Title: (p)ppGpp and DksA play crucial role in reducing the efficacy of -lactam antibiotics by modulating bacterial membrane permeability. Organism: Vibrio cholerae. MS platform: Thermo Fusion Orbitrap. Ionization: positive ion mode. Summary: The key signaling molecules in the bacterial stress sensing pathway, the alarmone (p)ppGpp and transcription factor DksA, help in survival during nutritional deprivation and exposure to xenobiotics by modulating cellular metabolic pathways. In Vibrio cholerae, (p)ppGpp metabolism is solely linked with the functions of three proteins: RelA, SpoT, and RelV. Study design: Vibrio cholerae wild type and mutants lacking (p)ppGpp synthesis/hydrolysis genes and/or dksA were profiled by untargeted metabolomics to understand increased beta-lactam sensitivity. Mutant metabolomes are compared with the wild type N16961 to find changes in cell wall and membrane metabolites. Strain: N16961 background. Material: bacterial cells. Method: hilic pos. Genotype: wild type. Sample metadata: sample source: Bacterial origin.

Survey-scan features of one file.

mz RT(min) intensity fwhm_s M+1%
306.9382 6.24 4.3e4 11 -
204.0091 6.24 3.9e4 7 -
130.0976 6.24 3.3e4 70 -
640.0454 6.24 3.3e4 7 -
345.0708 6.24 3.1e4 14 -
268.9823 6.24 2.8e4 12 -
308.0642 6.24 2.6e4 12 -
377.1303 6.24 2.5e4 7 -
250.9309 6.24 2.3e4 9 -
290.9642 6.24 1.9e4 9 -
213.0159 6.24 1.8e4 14 -
522.3180 6.24 1.7e4 7 -
349.0547 6.24 1.2e4 12 -
114.8939 6.24 1.2e4 7 -
199.1077 6.24 1.2e4 9 -
172.1526 6.24 1.2e4 49 -
216.9065 6.24 9.6e3 23 -
236.9153 6.24 8.6e3 33 -
118.1227 6.24 7.4e3 46 -
203.1138 6.27 7.8e4 9 -
189.1345 6.27 7.5e4 9 -
150.1125 6.27 5.9e4 11 -
227.1139 6.27 5.2e4 7 -
302.0635 6.27 5.1e4 11 -
284.0530 6.27 4.5e4 12 -
86.0602 6.27 3.9e4 9 -
374.9047 6.27 3.5e4 7 -
248.0319 6.27 2.6e4 40 -
608.1000 6.27 1.7e4 7 -
363.0813 6.27 1.7e4 11 -
346.0203 6.27 1.1e4 9 -
255.2431 6.27 8.1e3 49 -
116.0108 6.30 9.3e4 9 -
596.9787 6.30 7.7e4 7 -
87.0442 6.30 5.9e4 9 -
521.0669 6.30 5.8e4 7 -
185.0323 6.30 5.6e4 7 -
646.0560 6.30 4.8e4 7 -
508.9626 6.30 3.4e4 7 -
322.1246 6.30 3.3e4 7 -
244.1292 6.30 3.1e4 14 -
543.0487 6.30 2.6e4 7 -
145.0496 6.30 2.3e4 9 -
273.0370 6.30 2.2e4 11 -
277.2652 6.30 2.2e4 63 -
408.0903 6.30 2.1e4 7 -
101.0711 6.30 1.9e4 9 -
471.0066 6.30 1.8e4 7 -
521.9591 6.30 1.2e4 18 -
96.0445 6.30 1.0e4 12 -
506.9468 6.30 1.0e4 7 -
420.0570 6.30 9.6e3 21 -
185.0920 6.30 7.7e3 9 -
95.0241 6.30 7.5e3 16 -
179.0637 6.30 7.4e3 39 -
428.0368 6.33 8.6e4 30 14
106.0500 6.33 7.5e4 9 -
225.0159 6.33 6.8e4 12 -
129.1023 6.33 5.6e4 7 -
472.8816 6.33 5.0e4 14 -
171.1128 6.33 4.0e4 7 -
223.0826 6.33 3.5e4 9 -
227.0793 6.33 3.4e4 7 -
456.9077 6.33 3.4e4 12 -
152.0567 6.33 2.8e4 9 -
581.0047 6.33 2.8e4 7 -
624.0951 6.33 2.6e4 7 -
346.0412 6.33 2.5e4 9 -
87.0554 6.33 2.5e4 9 -
399.9710 6.33 2.2e4 11 -
84.0809 6.33 2.1e4 74 -
641.1093 6.33 2.1e4 7 -
662.0510 6.33 1.8e4 7 -
172.0969 6.33 1.4e4 7 -
474.8796 6.33 1.3e4 9 -
150.0065 6.33 1.3e4 7 -
115.0867 6.33 1.2e4 53 -
98.0714 6.33 1.2e4 51 -
89.0598 6.33 1.1e4 49 -
305.0010 6.33 1.0e4 7 -
208.9725 6.33 9.3e3 7 -
455.0120 6.33 9.1e3 7 -
82.0527 6.33 7.8e3 30 -
109.0285 6.33 7.4e3 7 -
556.3216 6.36 6.5e4 9 60
517.0123 6.36 6.4e4 9 -
145.1336 6.36 5.8e4 9 -
243.0265 6.36 4.5e4 12 -
651.1152 6.36 3.7e4 7 -
268.0850 6.36 3.5e4 11 -
501.0382 6.36 2.5e4 9 -
418.9518 6.36 2.0e4 11 -
679.0652 6.36 1.8e4 7 -
131.0814 6.36 1.6e4 53 -
205.1183 6.36 1.5e4 11 -
439.9772 6.36 1.3e4 16 -
122.0714 6.36 1.1e4 7 -
592.8408 6.36 1.0e4 11 -
440.9337 6.36 8.3e3 9 -
343.1235 6.39 5.9e4 9 -
